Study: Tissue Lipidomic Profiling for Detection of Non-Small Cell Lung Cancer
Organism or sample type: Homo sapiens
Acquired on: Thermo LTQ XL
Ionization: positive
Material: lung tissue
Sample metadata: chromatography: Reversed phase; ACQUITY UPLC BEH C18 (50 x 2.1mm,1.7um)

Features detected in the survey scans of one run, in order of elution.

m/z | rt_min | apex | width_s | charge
251.128 | 14.94 | 7.2e5 | 5 | -
891.783 | 14.94 | 7.1e5 | 16 | -
362.326 | 14.94 | 6.3e5 | 49 | -
388.255 | 14.94 | 5.7e5 | 9 | -
680.691 | 14.96 | 5.5e6 | 9 | 1
897.693 | 14.96 | 4.3e6 | 10 | 1
994.329 | 14.96 | 1.6e6 | 9 | 1
102.082 | 14.96 | 1.6e6 | 7 | -
1080.856 | 14.96 | 1.4e6 | 10 | 1
767.597 | 14.96 | 6.0e5 | 6 | -
547.472 | 14.98 | 8.9e6 | 23 | 1
949.725 | 14.98 | 6.1e6 | 7 | 1
860.745 | 14.98 | 4.5e6 | 9 | 1
923.708 | 14.98 | 3.5e6 | 9 | 1
778.691 | 14.98 | 2.6e6 | 14 | 1
939.683 | 14.98 | 2.2e6 | 10 | 1
649.519 | 14.98 | 1.6e6 | 21 | 1
1128.314 | 14.98 | 1.6e6 | 6 | 1
105.084 | 14.98 | 1.6e6 | 5 | -
732.722 | 14.98 | 1.1e6 | 11 | -
1025.755 | 14.98 | 9.2e5 | 9 | 1
916.793 | 14.98 | 8.5e5 | 37 | 1
191.070 | 14.98 | 7.1e5 | 68 | -
518.494 | 14.98 | 6.5e5 | 7 | -
623.503 | 15.00 | 9.0e6 | 9 | 1
965.698 | 15.00 | 3.4e6 | 8 | 1
847.677 | 15.00 | 2.8e6 | 13 | 1
1046.817 | 15.00 | 2.7e6 | 11 | 1
930.753 | 15.00 | 2.5e6 | 9 | 1
724.717 | 15.00 | 2.0e6 | 11 | 1
956.769 | 15.00 | 1.7e6 | 9 | 1
837.636 | 15.00 | 1.5e6 | 7 | 1
102.194 | 15.00 | 1.3e6 | 8 | -
579.535 | 15.00 | 9.8e5 | 15 | -
890.779 | 15.00 | 8.7e5 | 44 | -
621.637 | 15.00 | 7.7e5 | 20 | -
1059.838 | 15.00 | 6.5e5 | 6 | -
113.421 | 15.00 | 6.3e5 | 5 | -
110.642 | 15.00 | 5.2e5 | 12 | -
821.663 | 15.02 | 3.7e6 | 16 | 1
107.640 | 15.02 | 1.4e6 | 6 | -
982.784 | 15.02 | 1.2e6 | 25 | -
1073.820 | 15.02 | 1.1e6 | 5 | -
846.694 | 15.02 | 1.1e6 | 18 | -
692.691 | 15.02 | 1.1e6 | 8 | -
107.751 | 15.02 | 1.0e6 | 7 | -
1032.819 | 15.02 | 1.0e6 | 7 | 1
311.258 | 15.02 | 6.0e5 | 22 | -
102.083 | 15.04 | 2.3e6 | 7 | -
704.690 | 15.04 | 7.6e5 | 9 | -
682.671 | 15.04 | 5.7e5 | 11 | -
624.628 | 15.04 | 5.3e5 | 8 | -
804.708 | 15.05 | 3.1e6 | 16 | 1
854.724 | 15.05 | 2.8e6 | 8 | 1
724.681 | 15.05 | 2.0e6 | 8 | 1
928.771 | 15.05 | 1.3e6 | 6 | -
698.666 | 15.05 | 1.2e6 | 6 | -
107.864 | 15.05 | 1.2e6 | 8 | -
694.613 | 15.05 | 8.5e5 | 19 | -
902.756 | 15.07 | 5.0e6 | 8 | 1
617.513 | 15.07 | 1.8e6 | 19 | 1
628.375 | 15.07 | 8.2e5 | 44 | -
833.472 | 15.07 | 5.6e5 | 6 | -
337.273 | 15.09 | 1.9e6 | 25 | -
107.975 | 15.09 | 1.3e6 | 11 | -
735.573 | 15.09 | 8.4e5 | 16 | -
571.472 | 15.09 | 6.8e5 | 29 | -
751.700 | 15.09 | 6.5e5 | 11 | -
850.499 | 15.09 | 6.2e5 | 6 | -
718.537 | 15.09 | 5.3e5 | 8 | -
664.696 | 15.11 | 1.8e6 | 8 | 1
495.441 | 15.11 | 1.4e6 | 12 | 1
519.441 | 15.11 | 6.4e5 | 8 | -
429.373 | 15.11 | 6.3e5 | 19 | -
244.191 | 15.11 | 6.2e5 | 23 | -
739.627 | 15.11 | 5.7e5 | 22 | -
906.754 | 15.13 | 6.4e6 | 8 | 1
932.769 | 15.13 | 4.2e6 | 13 | 1
797.663 | 15.13 | 1.7e6 | 11 | 1
110.754 | 15.13 | 1.6e6 | 6 | -
102.418 | 15.13 | 1.6e6 | 5 | -
1001.755 | 15.13 | 1.4e6 | 7 | 1
776.748 | 15.13 | 1.2e6 | 9 | 1
110.866 | 15.13 | 1.1e6 | 7 | -
1100.848 | 15.13 | 1.1e6 | 7 | 1
105.196 | 15.13 | 9.2e5 | 18 | -
1017.729 | 15.13 | 7.7e5 | 6 | -
771.647 | 15.13 | 7.0e5 | 9 | -
648.507 | 15.13 | 6.8e5 | 9 | -
949.725 | 15.15 | 7.0e6 | 7 | 1
104.973 | 15.15 | 6.6e6 | 7 | -
1048.824 | 15.15 | 4.7e6 | 12 | 1
105.085 | 15.15 | 4.6e6 | 7 | -
986.809 | 15.15 | 4.3e6 | 11 | -
985.797 | 15.15 | 4.2e6 | 9 | -
107.864 | 15.15 | 2.9e6 | 8 | -
975.741 | 15.15 | 2.8e6 | 8 | 1
1012.827 | 15.15 | 2.5e6 | 8 | -
1011.813 | 15.15 | 2.2e6 | 16 | -
1074.832 | 15.15 | 1.7e6 | 15 | 1
104.971 | 15.15 | 1.5e6 | 7 | -
992.717 | 15.15 | 1.3e6 | 9 | -
991.714 | 15.15 | 1.2e6 | 19 | -
835.757 | 15.15 | 1.1e6 | 7 | -
105.082 | 15.15 | 1.1e6 | 8 | -
813.637 | 15.15 | 1.0e6 | 7 | -
694.707 | 15.15 | 1.0e6 | 6 | -
750.697 | 15.15 | 1.0e6 | 14 | -
1037.829 | 15.15 | 9.8e5 | 23 | 1
866.779 | 15.15 | 7.2e5 | 22 | -
1047.881 | 15.15 | 5.3e5 | 6 | -
965.698 | 15.17 | 3.7e6 | 7 | 1
823.678 | 15.17 | 1.9e6 | 11 | 1
969.832 | 15.17 | 1.9e6 | 9 | 1
587.503 | 15.17 | 1.5e6 | 9 | -
980.827 | 15.17 | 1.1e6 | 6 | 1
738.732 | 15.17 | 9.4e5 | 12 | 1
802.764 | 15.17 | 8.7e5 | 9 | -
561.487 | 15.17 | 7.1e5 | 22 | -
764.573 | 15.17 | 6.5e5 | 14 | -
338.277 | 15.17 | 5.5e5 | 15 | -
141.070 | 15.17 | 5.3e5 | 16 | -
830.723 | 15.19 | 6.3e6 | 15 | 1
688.602 | 15.19 | 3.8e6 | 5 | 1
899.709 | 15.19 | 3.5e6 | 12 | 1
915.684 | 15.19 | 1.6e6 | 16 | 1
839.651 | 15.19 | 1.1e6 | 13 | 1
995.847 | 15.19 | 1.1e6 | 11 | -
892.793 | 15.19 | 8.2e5 | 25 | -
356.352 | 15.19 | 6.3e5 | 22 | -
873.693 | 15.21 | 3.2e6 | 7 | 1
105.308 | 15.21 | 1.8e6 | 8 | -
889.667 | 15.21 | 1.8e6 | 20 | 1
706.707 | 15.21 | 1.2e6 | 8 | 1
1068.348 | 15.21 | 1.0e6 | 9 | 1
444.424 | 15.21 | 6.3e5 | 11 | -
918.804 | 15.21 | 5.5e5 | 13 | -
882.756 | 15.23 | 7.4e6 | 19 | 1
700.627 | 15.23 | 2.2e6 | 20 | -
522.460 | 15.23 | 6.6e5 | 14 | -
683.600 | 15.23 | 5.9e5 | 12 | -
102.306 | 15.25 | 6.5e6 | 7 | -
856.739 | 15.25 | 6.0e6 | 15 | 1
105.197 | 15.25 | 4.3e6 | 8 | -
108.199 | 15.25 | 1.7e6 | 7 | -
1076.848 | 15.25 | 1.5e6 | 22 | 1
102.528 | 15.25 | 1.1e6 | 25 | -
108.310 | 15.25 | 6.5e5 | 9 | -
610.184 | 15.25 | 5.5e5 | 25 | -
102.418 | 15.27 | 6.6e6 | 6 | -
987.813 | 15.27 | 4.9e6 | 18 | 1
967.713 | 15.27 | 3.6e6 | 16 | 1
754.691 | 15.27 | 3.3e6 | 9 | 1
108.088 | 15.27 | 2.4e6 | 7 | -
1013.829 | 15.27 | 1.9e6 | 25 | 1
984.800 | 15.27 | 1.5e6 | 37 | -
1032.855 | 15.27 | 1.3e6 | 9 | 1
1070.347 | 15.27 | 1.2e6 | 11 | 1
1108.886 | 15.27 | 8.1e5 | 14 | 1
105.197 | 15.29 | 6.6e6 | 9 | -
780.707 | 15.29 | 5.9e6 | 12 | 1
951.739 | 15.29 | 5.0e6 | 15 | 1
105.309 | 15.29 | 4.7e6 | 9 | -
1050.835 | 15.29 | 4.4e6 | 18 | 1
102.529 | 15.29 | 2.0e6 | 7 | -
1134.891 | 15.29 | 7.8e5 | 6 | -
230.189 | 15.29 | 7.6e5 | 8 | -
251.200 | 15.29 | 6.0e5 | 29 | -
429.405 | 15.29 | 5.2e5 | 9 | -
925.725 | 15.31 | 9.2e6 | 11 | 1
961.798 | 15.31 | 7.8e6 | 11 | 1
941.698 | 15.31 | 4.7e6 | 11 | 1
634.540 | 15.31 | 9.2e5 | 41 | -
903.739 | 15.31 | 8.3e5 | 6 | -
778.763 | 15.31 | 6.6e5 | 9 | -
652.538 | 15.31 | 5.6e5 | 14 | -
806.722 | 15.33 | 7.9e6 | 12 | 1
958.784 | 15.33 | 3.6e6 | 18 | 1
520.508 | 15.33 | 2.2e6 | 11 | 1
888.774 | 15.33 | 1.3e6 | 11 | -
853.727 | 15.33 | 7.6e5 | 13 | -
719.573 | 15.33 | 5.6e5 | 12 | -
338.151 | 15.33 | 5.3e5 | 16 | -
832.739 | 15.35 | 7.0e6 | 13 | 1
102.304 | 15.35 | 2.2e6 | 7 | -
453.325 | 15.35 | 1.2e6 | 22 | -
752.748 | 15.35 | 1.2e6 | 6 | -
701.630 | 15.35 | 1.0e6 | 14 | -
826.727 | 15.35 | 7.2e5 | 7 | -
175.148 | 15.35 | 6.3e5 | 6 | -
1024.826 | 15.37 | 9.3e6 | 15 | 1
627.534 | 15.37 | 6.9e6 | 27 | -
849.694 | 15.37 | 4.2e6 | 9 | 1
865.666 | 15.37 | 2.0e6 | 8 | 1
102.753 | 15.37 | 1.1e6 | 6 | -
111.090 | 15.37 | 6.0e5 | 14 | -
908.769 | 15.39 | 7.2e6 | 18 | 1
108.088 | 15.39 | 2.8e6 | 14 | -
108.199 | 15.39 | 2.0e6 | 12 | -
978.759 | 15.39 | 1.7e6 | 15 | -
110.978 | 15.39 | 7.9e5 | 19 | -
162.149 | 15.39 | 6.8e5 | 9 | -
937.799 | 15.41 | 8.6e6 | 20 | 1
875.709 | 15.41 | 5.7e6 | 12 | 1
917.699 | 15.41 | 5.6e6 | 9 | 1
964.826 | 15.41 | 4.9e6 | 22 | -
891.683 | 15.41 | 3.1e6 | 11 | 1
993.730 | 15.41 | 1.5e6 | 13 | 1
879.742 | 15.41 | 1.1e6 | 9 | -
708.723 | 15.41 | 1.1e6 | 11 | -
224.189 | 15.41 | 9.8e5 | 7 | -
1039.845 | 15.41 | 8.6e5 | 26 | 1
1003.770 | 15.41 | 7.0e5 | 14 | -
224.440 | 15.41 | 5.8e5 | 6 | -
105.643 | 15.41 | 5.5e5 | 5 | -
960.800 | 15.43 | 4.8e6 | 18 | -
773.662 | 15.43 | 1.7e6 | 8 | 1
651.534 | 15.43 | 1.1e6 | 16 | -
354.336 | 15.43 | 9.0e5 | 50 | -
341.305 | 15.43 | 7.3e5 | 47 | -
588.507 | 15.43 | 6.8e5 | 20 | -
444.424 | 15.43 | 5.8e5 | 6 | -
934.785 | 15.44 | 9.1e6 | 16 | 1
927.740 | 15.44 | 8.0e6 | 17 | -
943.714 | 15.44 | 3.8e6 | 17 | 1
105.532 | 15.44 | 2.1e6 | 8 | -
495.441 | 15.44 | 2.1e6 | 8 | 1
521.456 | 15.44 | 2.0e6 | 8 | 1
102.754 | 15.44 | 1.7e6 | 10 | -
954.792 | 15.44 | 1.6e6 | 5 | 1
1049.898 | 15.44 | 1.3e6 | 12 | 1
186.044 | 15.44 | 9.9e5 | 9 | -
230.693 | 15.44 | 5.1e5 | 13 | -
102.530 | 15.46 | 7.3e6 | 17 | -
102.642 | 15.46 | 5.1e6 | 16 | -
523.472 | 15.46 | 3.5e6 | 13 | -
841.668 | 15.46 | 2.6e6 | 9 | 1
928.779 | 15.46 | 1.8e6 | 6 | -
802.727 | 15.46 | 1.4e6 | 7 | -
815.652 | 15.46 | 1.1e6 | 10 | 1
312.362 | 15.46 | 7.0e5 | 48 | -
304.300 | 15.46 | 5.6e5 | 12 | -
469.436 | 15.46 | 5.3e5 | 12 | -
825.694 | 15.48 | 5.2e6 | 9 | 1
576.506 | 15.48 | 5.2e6 | 13 | -
105.421 | 15.48 | 4.2e6 | 12 | -
452.322 | 15.48 | 4.0e6 | 167 | -
799.678 | 15.48 | 2.8e6 | 8 | 1
977.757 | 15.48 | 2.5e6 | 15 | -
343.295 | 15.48 | 1.1e6 | 63 | -
1143.366 | 15.48 | 1.0e6 | 6 | 1
1075.913 | 15.48 | 1.0e6 | 7 | -
1023.880 | 15.48 | 7.3e5 | 7 | 1
412.378 | 15.48 | 7.3e5 | 7 | -
798.735 | 15.48 | 7.1e5 | 6 | -
665.583 | 15.48 | 6.5e5 | 34 | -
144.982 | 15.48 | 5.7e5 | 26 | -
851.709 | 15.50 | 6.8e6 | 10 | 1
867.684 | 15.50 | 3.0e6 | 9 | 1
236.149 | 15.50 | 1.4e6 | 8 | -
108.312 | 15.52 | 2.5e6 | 8 | -
695.573 | 15.52 | 2.0e6 | 6 | 1
1015.844 | 15.52 | 1.7e6 | 28 | -
108.423 | 15.52 | 1.4e6 | 8 | -
995.742 | 15.52 | 1.4e6 | 21 | -
673.591 | 15.52 | 1.4e6 | 10 | 1
162.112 | 15.52 | 1.0e6 | 41 | -
1079.867 | 15.52 | 1.0e6 | 12 | -
243.211 | 15.52 | 1.0e6 | 8 | -
131.086 | 15.52 | 8.2e5 | 22 | -
271.226 | 15.52 | 7.0e5 | 25 | -
145.101 | 15.52 | 6.1e5 | 29 | -
429.372 | 15.52 | 5.1e5 | 15 | -
928.739 | 15.54 | 4.2e6 | 19 | -
855.742 | 15.54 | 1.7e6 | 8 | -
105.644 | 15.54 | 1.5e6 | 9 | -
100.086 | 15.54 | 1.3e6 | 10 | -
102.640 | 15.54 | 9.9e5 | 15 | -
133.101 | 15.54 | 7.1e5 | 16 | -
101.197 | 15.54 | 6.0e5 | 7 | -
494.330 | 15.54 | 5.9e5 | 37 | -
780.634 | 15.54 | 5.9e5 | 42 | -
149.132 | 15.54 | 5.6e5 | 8 | -
956.808 | 15.56 | 4.0e6 | 7 | 1
102.866 | 15.56 | 1.5e6 | 6 | -
922.881 | 15.56 | 1.2e6 | 16 | -
180.087 | 15.56 | 8.9e5 | 86 | -
163.060 | 15.56 | 5.7e5 | 8 | -
963.815 | 15.58 | 5.4e6 | 28 | -
1027.843 | 15.58 | 3.5e6 | 21 | -
1016.855 | 15.58 | 1.7e6 | 14 | -
996.747 | 15.58 | 9.7e5 | 17 | -
889.725 | 15.58 | 7.0e5 | 6 | -
119.086 | 15.58 | 5.4e5 | 17 | -
105.421 | 15.60 | 6.7e6 | 10 | -
102.754 | 15.60 | 5.3e6 | 5 | -
105.532 | 15.60 | 4.7e6 | 13 | -
989.828 | 15.60 | 4.2e6 | 13 | 1
948.900 | 15.60 | 1.2e6 | 7 | -
948.881 | 15.60 | 9.3e5 | 7 | -
279.232 | 15.60 | 6.2e5 | 27 | -
173.092 | 15.60 | 6.0e5 | 13 | -
284.295 | 15.60 | 5.4e5 | 50 | -
953.756 | 15.62 | 8.0e6 | 13 | 1
904.778 | 15.62 | 7.2e6 | 5 | 1
936.799 | 15.62 | 6.7e6 | 22 | -
1052.852 | 15.62 | 3.8e6 | 12 | 1
969.730 | 15.62 | 3.8e6 | 12 | 1
979.771 | 15.62 | 3.3e6 | 17 | 1
628.537 | 15.62 | 3.2e6 | 27 | 1
108.423 | 15.62 | 1.7e6 | 8 | -
647.503 | 15.62 | 1.4e6 | 7 | -
742.649 | 15.62 | 1.4e6 | 8 | -
172.133 | 15.62 | 7.0e5 | 30 | -
105.419 | 15.64 | 1.4e6 | 13 | -
865.725 | 15.64 | 1.3e6 | 7 | -
1078.863 | 15.64 | 1.1e6 | 19 | -
589.519 | 15.64 | 6.9e5 | 17 | -
361.153 | 15.64 | 6.0e5 | 9 | -
561.487 | 15.64 | 5.6e5 | 8 | -
167.013 | 15.64 | 5.4e5 | 10 | -
965.829 | 15.66 | 6.0e6 | 12 | 1
1028.855 | 15.66 | 4.5e6 | 24 | 1
991.844 | 15.66 | 3.2e6 | 14 | 1
854.760 | 15.66 | 3.2e6 | 12 | -
105.645 | 15.66 | 2.9e6 | 6 | -
839.709 | 15.66 | 1.2e6 | 10 | -
129.070 | 15.68 | 6.8e5 | 21 | -
162.149 | 15.68 | 6.2e5 | 10 | -
231.197 | 15.68 | 6.1e5 | 6 | -
555.170 | 15.68 | 6.1e5 | 15 | -
915.740 | 15.68 | 5.7e5 | 10 | -
102.754 | 15.70 | 8.5e6 | 10 | -
919.714 | 15.70 | 8.4e6 | 8 | 1
955.770 | 15.70 | 6.1e6 | 17 | 1
102.866 | 15.70 | 5.8e6 | 9 | -
880.775 | 15.70 | 4.2e6 | 10 | 1
105.756 | 15.70 | 2.3e6 | 8 | -
102.977 | 15.70 | 2.0e6 | 9 | -
828.744 | 15.70 | 1.7e6 | 7 | -
972.747 | 15.70 | 1.4e6 | 17 | -
1005.788 | 15.70 | 1.4e6 | 7 | -
175.148 | 15.70 | 1.3e6 | 12 | -
100.414 | 15.70 | 9.9e5 | 6 | -
218.189 | 15.70 | 9.8e5 | 7 | -
224.693 | 15.70 | 9.7e5 | 8 | -
118.065 | 15.70 | 9.1e5 | 77 | -
105.868 | 15.70 | 8.7e5 | 9 | -
203.179 | 15.70 | 8.0e5 | 5 | -
128.062 | 15.70 | 7.5e5 | 56 | -
218.440 | 15.70 | 5.7e5 | 6 | -
144.081 | 15.70 | 5.4e5 | 9 | -
144.982 | 15.70 | 5.1e5 | 9 | -
893.699 | 15.72 | 8.1e6 | 8 | 1
945.729 | 15.72 | 4.3e6 | 13 | 1
665.460 | 15.72 | 3.3e6 | 78 | -
855.761 | 15.72 | 1.8e6 | 10 | -
386.378 | 15.72 | 1.5e6 | 9 | -
911.744 | 15.72 | 1.5e6 | 6 | -
585.524 | 15.72 | 1.4e6 | 13 | -
161.132 | 15.72 | 1.3e6 | 9 | -
101.097 | 15.72 | 1.1e6 | 74 | -
1018.936 | 15.72 | 1.0e6 | 5 | -
100.753 | 15.72 | 9.9e5 | 8 | -
586.527 | 15.72 | 9.1e5 | 7 | -
937.761 | 15.72 | 7.8e5 | 6 | -
149.132 | 15.72 | 7.6e5 | 10 | -
111.202 | 15.72 | 7.3e5 | 20 | -
103.305 | 15.72 | 6.8e5 | 8 | -
611.540 | 15.72 | 6.7e5 | 13 | -
100.864 | 15.72 | 5.4e5 | 5 | -
147.117 | 15.74 | 1.6e6 | 10 | -
135.117 | 15.74 | 1.0e6 | 14 | -
827.709 | 15.75 | 8.0e6 | 10 | 1
681.483 | 15.75 | 3.8e6 | 67 | 1
801.693 | 15.75 | 3.5e6 | 10 | 1
818.670 | 15.75 | 7.2e5 | 9 | -
523.472 | 15.77 | 6.5e6 | 7 | 1
549.487 | 15.77 | 6.3e6 | 12 | 1
843.683 | 15.77 | 2.4e6 | 10 | 1
105.756 | 15.77 | 1.9e6 | 8 | -
1051.913 | 15.77 | 1.8e6 | 7 | 1
553.510 | 15.77 | 8.5e5 | 13 | -
100.088 | 15.79 | 8.1e6 | 6 | -
869.699 | 15.79 | 6.9e6 | 10 | 1
830.758 | 15.79 | 3.1e6 | 8 | 1
849.689 | 15.79 | 1.1e6 | 7 | -
212.189 | 15.79 | 1.1e6 | 7 | -
892.742 | 15.79 | 9.7e5 | 27 | -
666.463 | 15.79 | 9.6e5 | 30 | -
509.493 | 15.79 | 9.0e5 | 6 | -
222.134 | 15.79 | 6.6e5 | 59 | -
1025.896 | 15.79 | 6.3e5 | 6 | -
878.796 | 15.81 | 3.9e6 | 10 | -
1077.928 | 15.81 | 9.9e5 | 10 | 1
111.426 | 15.81 | 7.5e5 | 10 | -
218.944 | 15.81 | 6.9e5 | 6 | -
101.421 | 15.81 | 6.8e5 | 7 | -
162.112 | 15.81 | 6.3e5 | 38 | -
103.095 | 15.81 | 6.1e5 | 10 | -
